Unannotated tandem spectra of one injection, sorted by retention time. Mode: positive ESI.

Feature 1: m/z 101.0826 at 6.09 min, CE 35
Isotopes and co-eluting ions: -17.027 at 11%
59.0611   1
72.0717   1
74.0971   1
101.0827   100

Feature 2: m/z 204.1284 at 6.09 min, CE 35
59.0611   9
138.0551   2
146.0754   100

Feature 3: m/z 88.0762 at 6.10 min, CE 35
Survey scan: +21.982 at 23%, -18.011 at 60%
69.9496   3
70.0658   77
71.0499   7
71.0691   4
73.0474   3
73.1048   3
78.9485   3
88.0762   100

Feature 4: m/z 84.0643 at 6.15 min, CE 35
55.0372   100
57.9145   48
65.0561   43
66.9163   50
73.0933   48
84.0642   85

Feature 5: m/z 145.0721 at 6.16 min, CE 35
100.0794   5
100.0856   3
101.0553   6
101.0614   5
101.0827   1
102.0585   3
121.9664   1
130.0533   3
130.0595   2
131.0565   1
145.0722   100

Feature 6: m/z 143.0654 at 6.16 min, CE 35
98.0727   3
98.0788   1
99.0486   3
99.0549   1
99.0760   3
100.0520   5
100.0580   1
101.0554   1
128.0467   2
129.0500   1
143.0656   100

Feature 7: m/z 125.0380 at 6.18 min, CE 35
57.0581   3
59.0745   3
72.8861   3
84.0117   3
84.0481   3
84.0811   4
85.1199   2
100.0247   6
102.0223   58
102.0586   100
108.0809   4
118.0351   5
120.0326   40
125.0379   8

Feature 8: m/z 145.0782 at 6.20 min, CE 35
83.0448   1
100.0794   10
100.0856   6
101.0554   12
101.0615   9
101.0828   2
102.0586   5
121.9664   1
130.0533   5
130.0595   3
131.0565   1
145.0784   100

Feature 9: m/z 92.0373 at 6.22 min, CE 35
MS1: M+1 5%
52.0190   100
65.0267   21
83.9488   8
92.0375   20

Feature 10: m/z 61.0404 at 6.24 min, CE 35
61.0404   100

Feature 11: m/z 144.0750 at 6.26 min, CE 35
99.0762   82
100.0520   94
100.0795   40
101.0554   100
102.0586   13
129.0500   64
130.0533   29

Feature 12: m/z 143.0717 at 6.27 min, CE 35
98.0727   12
98.0785   4
99.0486   8
99.0548   5
99.0760   8
100.0519   18
100.0577   4
101.0553   4
128.0466   8
128.0528   2
129.0501   3
143.0718   100

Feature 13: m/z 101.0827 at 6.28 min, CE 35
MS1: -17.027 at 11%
59.0611   1
70.0375   1
72.0717   1
74.0972   1
84.0814   1
101.0827   100

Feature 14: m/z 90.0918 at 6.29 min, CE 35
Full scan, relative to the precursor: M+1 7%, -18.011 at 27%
57.0581   1
70.0658   5
72.0815   100
90.0919   72

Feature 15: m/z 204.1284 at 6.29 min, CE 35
59.0612   7
59.0627   2
61.9918   1
71.0238   1
72.0033   1
73.1076   2
75.0434   1
100.9567   1
146.0755   100

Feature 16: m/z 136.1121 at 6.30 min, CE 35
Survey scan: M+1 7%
121.0888   2
136.1121   100

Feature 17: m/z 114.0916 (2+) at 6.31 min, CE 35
58.0660   1
69.0706   4
70.0657   1
71.1146   1
72.0815   2
79.0549   6
86.0606   1
86.0968   1
91.9293   1
96.0812   5
97.0651   1
114.0916   100
123.6688   1
215.6098   7

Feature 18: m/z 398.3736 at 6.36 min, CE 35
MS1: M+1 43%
50.0018   17
54.9088   18
57.0705   23
79.9879   20
83.0860   37
119.0805   18
275.9305   18
280.0646   20
297.3299   19
301.9739   35
305.8200   18
317.2365   18
338.3412   100
340.2204   20

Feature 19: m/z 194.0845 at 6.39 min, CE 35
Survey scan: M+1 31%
58.0659   6
59.0499   2
71.0736   8
72.0815   71
91.0549   1
123.0112   23
135.0441   17
141.0217   4
147.0804   18
148.1121   3
149.0598   3
165.1024   2
166.1594   1
194.0846   100

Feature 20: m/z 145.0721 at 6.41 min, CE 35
100.0795   5
100.0856   3
101.0553   6
101.0615   5
101.0828   2
102.0586   3
121.9663   2
130.0534   2
130.0596   2
131.0566   1
145.0723   100

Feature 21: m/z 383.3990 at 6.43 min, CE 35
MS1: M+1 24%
75.0733   14
91.9648   16
104.9613   18
110.8433   15
145.0860   20
156.8690   16
161.8398   15
193.1339   100
226.8049   17
313.1759   32
341.7183   16
365.2067   19

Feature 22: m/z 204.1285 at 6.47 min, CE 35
52.0581   3
59.0612   14
105.1114   3
138.0549   4
146.0755   100

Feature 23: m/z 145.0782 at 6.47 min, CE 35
62.9298   1
100.0794   10
100.0856   6
101.0553   10
101.0615   9
101.0828   2
102.0586   5
121.9664   5
130.0534   5
130.0596   4
131.0568   1
145.0785   100

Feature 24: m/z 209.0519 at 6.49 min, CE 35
70.0800   15
70.9457   14
103.0395   15
120.8843   19
121.9935   18
127.0804   20
139.1064   17
145.0095   87
153.1103   21
163.0201   100
168.0255   21
191.1542   15
192.0769   22

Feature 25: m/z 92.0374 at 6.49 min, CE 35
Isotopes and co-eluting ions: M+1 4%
52.0190   100
57.1746   7
57.3910   7
59.5718   6
62.2855   6
65.0267   24
67.2145   6
67.2398   7
82.7432   7
90.4622   7
92.0374   19

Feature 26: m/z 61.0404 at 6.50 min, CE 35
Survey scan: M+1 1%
61.0404   100

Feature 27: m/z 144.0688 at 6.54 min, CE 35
99.0760   4
99.0822   3
100.0519   4
100.0581   4
100.0794   2
100.0855   1
101.0553   5
101.0614   2
121.9663   2
129.0499   3
129.0562   2
130.0533   1
130.0594   1
144.0687   100

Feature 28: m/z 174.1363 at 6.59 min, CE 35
70.0497   1
81.9786   1
93.0578   1
94.0657   1
100.0762   3
110.0604   1
113.0869   1
126.1181   1
127.0985   1
127.1249   17
128.1312   100
137.0869   2
156.1034   1
174.1367   9

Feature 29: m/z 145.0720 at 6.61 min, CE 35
62.9297   1
100.0794   5
100.0855   3
101.0553   7
101.0614   5
101.0827   1
102.0585   3
121.9663   7
130.0533   3
130.0596   2
131.0565   1
145.0722   100

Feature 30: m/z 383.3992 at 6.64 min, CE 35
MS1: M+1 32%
99.0452   14
145.0863   18
193.1335   100
205.1617   14
249.8052   15
255.8158   14
276.3111   12
287.9823   12
294.9293   14
313.1766   40
329.7658   17
350.0322   16
365.2079   20

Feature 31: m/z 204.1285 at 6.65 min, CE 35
67.0752   9
93.8614   8
108.0609   8
126.8863   8
146.0756   100
147.9446   8
152.8629   8
162.0998   10

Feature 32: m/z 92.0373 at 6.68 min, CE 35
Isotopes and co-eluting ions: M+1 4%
52.0190   100
65.0267   20
66.0220   8
77.0161   8
92.0375   22

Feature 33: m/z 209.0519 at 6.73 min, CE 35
76.0510   13
122.9343   14
145.0094   100
163.0199   75
168.0250   16
186.0788   14

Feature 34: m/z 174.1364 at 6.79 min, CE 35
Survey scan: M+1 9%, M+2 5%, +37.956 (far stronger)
57.0707   1
108.0864   1
109.0922   2
113.0872   2
126.1189   1
127.1041   1
127.1249   18
128.1312   100
132.0811   1
137.0869   2
156.1031   1
157.1102   1
174.1368   10

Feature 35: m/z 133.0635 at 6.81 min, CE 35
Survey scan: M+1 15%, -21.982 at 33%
72.0816   100
74.0030   78

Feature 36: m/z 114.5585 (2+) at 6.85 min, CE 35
59.0611   11
69.0705   19
70.0658   14
70.3000   6
70.3627   6
72.0815   100
73.4039   8
79.0548   13
96.0814   17
98.0968   15
167.7031   6
204.5884   7
215.1466   51
221.5683   8

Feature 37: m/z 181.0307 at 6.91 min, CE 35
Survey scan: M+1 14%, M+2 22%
62.9824   5
70.0384   2
70.0557   2
107.0859   2
116.9888   3
134.9989   81
153.0094   100
158.0149   31
158.8110   2
160.0401   2
163.0615   5
166.0741   2
176.0255   51
181.0311   5

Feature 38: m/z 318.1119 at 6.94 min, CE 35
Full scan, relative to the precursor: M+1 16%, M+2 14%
230.0328   14
248.0439   44
254.0333   21
268.0487   9
270.0644   20
270.2788   9
272.0436   12
272.0804   17
288.0754   22
290.0904   81
295.0956   77
300.1447   17
313.1066   100
318.1116   30

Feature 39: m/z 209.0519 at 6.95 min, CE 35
118.1044   12
145.0096   100
147.0972   12
163.0198   68
168.0258   27

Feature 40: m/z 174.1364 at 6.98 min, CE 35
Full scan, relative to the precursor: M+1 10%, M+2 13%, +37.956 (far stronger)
57.0707   3
73.0399   2
73.0680   1
73.0761   2
98.8732   2
109.0924   2
114.0553   2
127.1249   16
128.1312   100
137.0872   2
138.8174   2
138.9177   2
174.1367   10

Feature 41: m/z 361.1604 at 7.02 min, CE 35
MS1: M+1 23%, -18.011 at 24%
105.0340   4
114.9632   4
173.8094   4
207.2024   4
283.1289   5
288.2653   5
302.1472   7
328.1267   4
333.2467   5
334.8904   4
361.1603   100

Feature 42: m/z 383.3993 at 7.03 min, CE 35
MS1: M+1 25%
70.0395   15
70.0844   12
98.0468   11
110.8945   12
119.0749   12
140.0718   12
145.0859   15
193.1338   100
204.9406   11
213.1959   15
218.7565   27
218.7690   28
313.1768   39
365.2069   23

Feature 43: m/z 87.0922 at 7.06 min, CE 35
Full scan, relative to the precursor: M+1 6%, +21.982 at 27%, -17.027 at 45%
50.8994   2
51.9624   2
53.0393   4
56.0317   2
69.9387   2
70.0293   2
70.0658   100
73.0182   2
87.0922   30

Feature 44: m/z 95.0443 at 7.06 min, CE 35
53.9983   9
54.0346   17
58.0144   3
67.0550   10
68.0503   12
71.0298   6
72.0286   100
81.0338   16
83.0382   6
84.0383   3

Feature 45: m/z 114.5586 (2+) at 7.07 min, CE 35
55.0549   11
58.0659   6
59.0611   8
67.4975   6
69.0706   14
70.0658   14
71.0692   10
72.0815   100
79.0548   18
96.0812   12
97.0653   9
97.0846   8
98.0969   20
128.3208   5

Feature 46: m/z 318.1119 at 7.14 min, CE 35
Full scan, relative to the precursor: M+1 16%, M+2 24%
230.0332   13
248.0437   40
254.0332   24
268.0486   10
270.0640   22
272.0444   14
272.0803   17
272.1496   9
288.0757   17
290.0909   64
295.0957   69
300.1445   14
313.1065   100
318.1123   18

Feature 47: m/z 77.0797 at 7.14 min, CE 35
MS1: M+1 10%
51.0236   4
53.6219   3
55.8737   3
59.0693   94
60.0771   100
62.2823   4
65.0623   3
70.1460   3
72.0702   3
77.0797   71

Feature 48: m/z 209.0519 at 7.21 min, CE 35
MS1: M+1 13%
89.0246   13
99.0247   12
136.8719   12
140.0044   17
145.0095   100
163.0200   88
163.0867   18
168.0256   17
186.0388   14

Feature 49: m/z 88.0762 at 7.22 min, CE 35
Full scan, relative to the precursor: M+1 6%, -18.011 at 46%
60.0814   3
70.0658   78
71.0498   7
71.0692   6
88.0762   100

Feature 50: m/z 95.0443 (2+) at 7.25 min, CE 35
53.9982   7
54.0346   8
67.0549   10
68.0501   10
71.0297   13
71.5299   25
72.0285   100
77.9926   7
80.5355   5
81.0338   33
83.0381   6
83.5364   26
102.0224   4
113.0349   6

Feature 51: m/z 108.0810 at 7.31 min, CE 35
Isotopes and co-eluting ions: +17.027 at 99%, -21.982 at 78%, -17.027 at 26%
67.0550   1
108.0811   100

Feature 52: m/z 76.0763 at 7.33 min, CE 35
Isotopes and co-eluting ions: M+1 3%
58.0659   98
59.0737   100
76.0763   71

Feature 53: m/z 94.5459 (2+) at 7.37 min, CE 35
62.0245   4
68.0502   2
71.0298   100
71.5299   20
72.0286   20
80.0350   26
80.5353   8
81.0337   6
82.5377   32
83.0381   7
83.5365   9
91.5429   5
100.0248   4
118.0352   2

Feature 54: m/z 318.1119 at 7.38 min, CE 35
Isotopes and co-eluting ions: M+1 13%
219.0176   10
230.0334   12
248.0439   42
254.0330   25
270.0648   20
272.0440   20
272.0799   18
288.0754   15
290.0903   66
294.9250   8
295.0960   72
300.1442   8
313.1068   100
318.1117   19

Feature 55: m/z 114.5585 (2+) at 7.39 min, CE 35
55.0550   6
58.0658   10
59.0611   10
69.0705   15
70.0657   18
72.0815   100
73.0657   6
79.0549   12
86.0606   9
96.0810   13
97.0651   7
97.0845   8
98.0969   22
217.0179   31

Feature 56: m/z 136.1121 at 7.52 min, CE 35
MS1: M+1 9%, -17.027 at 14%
121.0888   2
136.1121   100

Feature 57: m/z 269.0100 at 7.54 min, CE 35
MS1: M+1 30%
79.8897   41
82.0657   84
100.9461   56
110.0717   63
114.9605   41
128.9540   100
136.0756   43
158.0149   72
163.1144   43
176.0258   72
201.9482   55
219.9581   66
220.7925   48

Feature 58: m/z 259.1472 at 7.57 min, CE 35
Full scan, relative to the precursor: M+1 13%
127.0615   10
171.1161   9
177.8226   8
189.1278   13
189.1645   9
195.2082   8
202.9749   8
212.9760   100
217.1584   18
231.1742   14
235.9580   8
235.9922   73
239.1490   8
241.1589   8

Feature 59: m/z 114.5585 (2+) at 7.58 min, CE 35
55.0550   7
58.0658   8
68.0501   7
69.0706   11
70.0658   11
71.0692   9
72.0815   100
72.9675   6
79.0547   12
85.0762   6
96.0812   11
97.0847   10
98.0969   12
225.8504   8

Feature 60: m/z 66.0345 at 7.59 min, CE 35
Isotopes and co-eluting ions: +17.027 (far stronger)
62.1635   3
62.1656   3
66.0346   100

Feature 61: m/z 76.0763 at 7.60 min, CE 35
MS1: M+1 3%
58.0659   100
59.0737   96
76.0763   67

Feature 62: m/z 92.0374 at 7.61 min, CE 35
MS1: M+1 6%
52.0190   100
65.0267   26
66.0220   10
68.0048   8
92.0373   18

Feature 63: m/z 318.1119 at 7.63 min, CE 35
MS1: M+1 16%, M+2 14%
219.0167   9
230.0331   11
248.0436   52
254.0335   31
270.0646   23
272.0435   17
272.0797   19
288.0752   18
290.0905   81
294.9247   10
295.0637   9
295.0958   72
313.1064   100
318.1117   23

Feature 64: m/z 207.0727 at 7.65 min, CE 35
52.0285   9
78.9470   10
100.0246   16
126.9582   10
143.0302   42
161.0412   14
184.0433   100
198.9711   28

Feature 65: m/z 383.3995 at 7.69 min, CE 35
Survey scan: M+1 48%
182.8542   18
183.1906   18
193.1339   100
213.0982   20
219.7720   80
223.0727   24
300.2989   20
313.1758   39
360.9139   22

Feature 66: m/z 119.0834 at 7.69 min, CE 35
58.0659   56
59.0630   13
59.0693   73
59.0737   63
60.0707   19
60.0771   100

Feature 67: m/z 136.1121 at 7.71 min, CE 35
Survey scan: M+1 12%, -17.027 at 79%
121.0888   2
136.1121   100

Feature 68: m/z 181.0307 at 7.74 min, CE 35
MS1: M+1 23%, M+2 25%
116.9885   5
134.9989   82
153.0094   100
155.0138   1
158.0149   32
176.0254   53
181.0308   6

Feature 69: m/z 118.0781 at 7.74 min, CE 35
58.0659   74
59.0737   100

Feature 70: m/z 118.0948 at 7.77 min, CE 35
58.0659   62
59.0737   100

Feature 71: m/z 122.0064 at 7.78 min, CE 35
98.9906   100
100.0248   89

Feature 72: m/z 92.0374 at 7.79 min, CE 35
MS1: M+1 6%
52.0190   100
65.0099   7
65.0268   18
83.8822   6
92.0374   13

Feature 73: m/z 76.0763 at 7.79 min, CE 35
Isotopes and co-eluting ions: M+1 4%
58.0659   100
59.0737   93
76.0764   65

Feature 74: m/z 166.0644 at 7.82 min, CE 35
82.0144   9
84.0120   3
100.0248   80
102.0223   54
118.0351   64
120.0144   32
120.0327   41
123.0405   8
125.0198   3
125.0381   8
138.0248   14
141.0510   7
143.0302   100
161.0407   37

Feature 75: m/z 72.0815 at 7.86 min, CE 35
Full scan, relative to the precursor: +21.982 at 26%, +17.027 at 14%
53.0393   1
55.0550   21
56.0502   1
57.0581   8
69.9510   1
72.0815   100

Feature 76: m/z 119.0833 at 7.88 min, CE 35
58.0659   36
59.0629   10
59.0693   55
59.0737   55
60.0708   16
60.0771   100

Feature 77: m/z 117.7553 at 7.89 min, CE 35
58.0659   74
59.0737   100

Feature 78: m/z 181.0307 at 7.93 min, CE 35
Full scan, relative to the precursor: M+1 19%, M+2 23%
116.9885   4
134.9989   79
153.0094   100
158.0149   34
176.0254   49
181.0310   5

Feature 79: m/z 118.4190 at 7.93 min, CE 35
58.0659   73
59.0737   100

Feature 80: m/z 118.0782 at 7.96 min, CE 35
58.0659   68
59.0737   100

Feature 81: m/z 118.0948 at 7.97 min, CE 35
58.0659   70
59.0737   100

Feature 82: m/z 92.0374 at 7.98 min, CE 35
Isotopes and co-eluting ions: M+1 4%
52.0190   100
64.8896   7
64.9224   7
65.0268   24
80.1086   8
92.0375   13

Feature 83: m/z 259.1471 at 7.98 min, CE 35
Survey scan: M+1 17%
51.0037   8
52.9289   7
105.8770   7
199.1492   11
201.8695   8
212.9762   100
217.1591   23
220.0889   14
220.1012   12
235.9921   80

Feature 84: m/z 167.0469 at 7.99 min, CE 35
84.0120   6
102.0223   78
120.0327   76
121.9937   11
122.0120   38
125.0381   12
140.0041   13
140.0223   17
143.0489   7
145.0096   31
145.0278   100
151.0752   6
163.0201   37
163.0383   36

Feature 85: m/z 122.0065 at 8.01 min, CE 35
79.0548   95
98.9907   100

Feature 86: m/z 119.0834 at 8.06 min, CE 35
58.0659   46
59.0629   12
59.0693   71
59.0738   58
60.0708   15
60.0771   100

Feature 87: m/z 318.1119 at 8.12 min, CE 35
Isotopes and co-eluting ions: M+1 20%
218.8375   14
219.0173   8
230.0332   16
248.0440   45
254.0330   21
268.0493   9
270.0645   25
272.0442   14
272.0805   16
288.0745   15
290.0906   71
295.0959   73
313.1067   100
318.1123   24

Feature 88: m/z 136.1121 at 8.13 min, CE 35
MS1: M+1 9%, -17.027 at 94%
121.0889   2
136.1122   100

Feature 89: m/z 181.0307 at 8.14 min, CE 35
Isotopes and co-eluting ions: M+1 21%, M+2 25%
116.9886   4
134.9989   85
137.0031   1
153.0094   100
155.0137   1
158.0149   36
176.0255   53
181.0308   6

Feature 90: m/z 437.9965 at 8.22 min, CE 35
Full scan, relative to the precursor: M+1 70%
80.0183   43
82.1163   38
89.0604   43
97.9333   40
108.0367   39
113.9696   42
125.0102   54
274.9595   100
367.4322   43
392.7576   45

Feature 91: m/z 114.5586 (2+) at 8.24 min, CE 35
55.0549   8
58.0659   8
67.4928   8
69.0705   19
70.0658   12
72.0815   100
75.0717   7
79.0548   20
85.0764   6
93.7334   7
96.0813   15
97.0846   7
98.0967   10
216.0409   32

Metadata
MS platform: Q Exactive
Study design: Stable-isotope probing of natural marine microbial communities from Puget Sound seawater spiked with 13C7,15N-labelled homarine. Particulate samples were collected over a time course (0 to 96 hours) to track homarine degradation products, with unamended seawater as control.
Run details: method: HILIC positive mode DDA; run type: pooled QC; material: Marine particulate matter; chromatography: HILIC; SeQuant ZIC- pHILIC (150 x 2.1mm,5um)
Study: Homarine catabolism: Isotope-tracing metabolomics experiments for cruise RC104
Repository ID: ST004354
